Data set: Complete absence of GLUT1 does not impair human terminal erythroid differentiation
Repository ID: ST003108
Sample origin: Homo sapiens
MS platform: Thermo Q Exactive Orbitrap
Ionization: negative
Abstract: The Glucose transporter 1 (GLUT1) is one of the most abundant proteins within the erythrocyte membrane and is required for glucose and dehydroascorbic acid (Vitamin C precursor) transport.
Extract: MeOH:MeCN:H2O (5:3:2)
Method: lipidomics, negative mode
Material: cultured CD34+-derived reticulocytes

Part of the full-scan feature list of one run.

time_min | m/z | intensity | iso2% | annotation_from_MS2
3.33 | 816.5759 | 2.3e7 | - |
3.33 | 866.5912 | 6.5e6 | - |
3.33 | 533.4061 | 2.5e6 | 8 |
3.33 | 819.5498 | 1.3e6 | - |
3.33 | 473.3848 | 1.2e6 | 5 |
3.33 | 792.5311 | 6.8e5 | 45 |
3.33 | 742.5390 | 6.1e5 | - |
3.33 | 1189.7560 | 6.0e5 | - |
3.33 | 898.5786 | 5.6e5 | - |
3.33 | 688.4920 | 4.7e5 | - |
3.33 | 802.5603 | 4.0e5 | - |
3.33 | 547.4219 | 3.3e5 | - |
3.33 | 1016.5382 | 2.1e5 | - |
3.33 | 887.6852 | 2.0e5 | - |
3.33 | 1252.7515 | 1.9e5 | - |
3.33 | 230.1395 | 1.6e5 | - |
3.34 | 738.5080 | 2.1e7 | 11 | PE 36:4, C41H74NO8P [M-H]-
3.34 | 788.5233 | 2.5e6 | - |
3.34 | 869.5656 | 5.0e5 | - |
3.34 | 889.7005 | 3.4e5 | - |
3.34 | 801.5036 | 3.3e5 | - |
3.34 | 571.4692 | 2.1e5 | - |
3.34 | 948.5939 | 2.1e5 | - |
3.36 | 842.5872 | 1.1e7 | 14 |
3.36 | 764.5234 | 1.1e7 | - |
3.36 | 854.5913 | 1.4e6 | 23 |
3.36 | 845.5629 | 1.2e6 | - |
3.36 | 714.5081 | 1.1e6 | - | PE 34:2, C39H74NO8P [M-H]-
3.36 | 892.6070 | 8.5e5 | - |
3.36 | 746.5133 | 7.7e5 | - |
3.36 | 594.5101 | 7.2e5 | - |
3.36 | 804.5758 | 6.2e5 | - |
3.36 | 924.5914 | 5.4e5 | - |
3.36 | 814.5379 | 5.0e5 | - |
3.36 | 597.4849 | 4.4e5 | - |
3.36 | 165.0398 | 4.2e5 | - |
3.36 | 830.5904 | 3.9e5 | - |
3.36 | 149.0084 | 1.9e5 | - |
3.38 | 826.5968 | 4.5e6 | - |
3.38 | 850.5969 | 1.9e6 | - |
3.38 | 367.3579 | 1.5e6 | - |
3.38 | 1173.7611 | 1.5e6 | - |
3.38 | 824.5813 | 8.9e5 | - | C44H80NO7P [M+CH3COO]-
3.38 | 829.5728 | 6.3e5 | - |
3.38 | 876.6126 | 4.0e5 | - |
3.38 | 918.6191 | 3.0e5 | - |
3.38 | 800.5815 | 3.0e5 | - |
3.38 | 789.6124 | 2.8e5 | - |
3.38 | 853.5759 | 2.6e5 | - |
3.38 | 393.3736 | 2.2e5 | - |
3.40 | 818.5918 | 2.5e7 | 14 |
3.40 | 852.6123 | 6.4e6 | - |
3.40 | 821.5661 | 2.4e6 | 15 |
3.40 | 790.5381 | 1.4e6 | - |
3.40 | 794.5459 | 1.3e6 | - |
3.40 | 900.5946 | 7.9e5 | - |
3.40 | 287.9945 | 6.2e5 | - |
3.40 | 305.1973 | 5.6e5 | - |
3.40 | 796.5460 | 5.3e5 | - |
3.40 | 744.5547 | 5.2e5 | - |
3.40 | 772.5288 | 4.8e5 | - |
3.40 | 828.5705 | 3.7e5 | - |
3.40 | 752.5232 | 3.0e5 | - |
3.40 | 934.6155 | 1.9e5 | - |
3.41 | 1175.7762 | 1.5e7 | 34 |
3.41 | 748.5287 | 6.2e6 | - |
3.41 | 722.5131 | 3.3e6 | 14 | C41H74NO7P [M-H]-
3.41 | 1238.7722 | 2.4e6 | 34 |
3.41 | 1211.7534 | 1.2e6 | - |
3.41 | 250.1445 | 2.9e5 | - |
3.41 | 698.5134 | 1.7e5 | - |
3.41 | 838.5970 | 1.7e5 | - |
3.42 | 868.6073 | 1.0e7 | - | PC 38:4, C46H84NO8P [M+CH3COO]-
3.42 | 844.6068 | 4.3e6 | 14 |
3.42 | 716.5238 | 1.4e6 | 10 |
3.42 | 871.5818 | 1.3e6 | - |
3.42 | 894.6229 | 7.6e5 | - |
3.42 | 774.5446 | 6.1e5 | - |
3.42 | 878.6284 | 4.3e5 | - |
3.42 | 950.6113 | 3.9e5 | - |
3.42 | 381.3737 | 3.3e5 | - |
3.42 | 617.4822 | 2.0e5 | - |
3.42 | 926.6111 | 1.7e5 | - |
3.43 | 847.5827 | 5.1e5 | - |
3.43 | 832.6098 | 4.3e5 | - |
3.43 | 820.5630 | 2.6e5 | - |
3.43 | 596.5261 | 2.2e5 | - |
3.44 | 766.5394 | 7.1e6 | 13 |
3.44 | 792.5543 | 8.7e5 | - |
3.44 | 742.5392 | 5.9e5 | - |
3.44 | 829.5350 | 2.9e5 | 31 |
3.44 | 848.5424 | 2.2e5 | 20 |
3.44 | 599.5009 | 1.9e5 | - |
3.44 | 851.5178 | 1.9e5 | - |
3.44 | 736.5287 | 1.5e5 | - |
3.45 | 870.6187 | 1.6e6 | 15 |
3.45 | 867.6606 | 8.7e5 | - |
3.45 | 828.6109 | 5.9e5 | - |
3.45 | 873.5946 | 3.1e5 | 15 |
3.46 | 804.6130 | 1.7e6 | 13 |
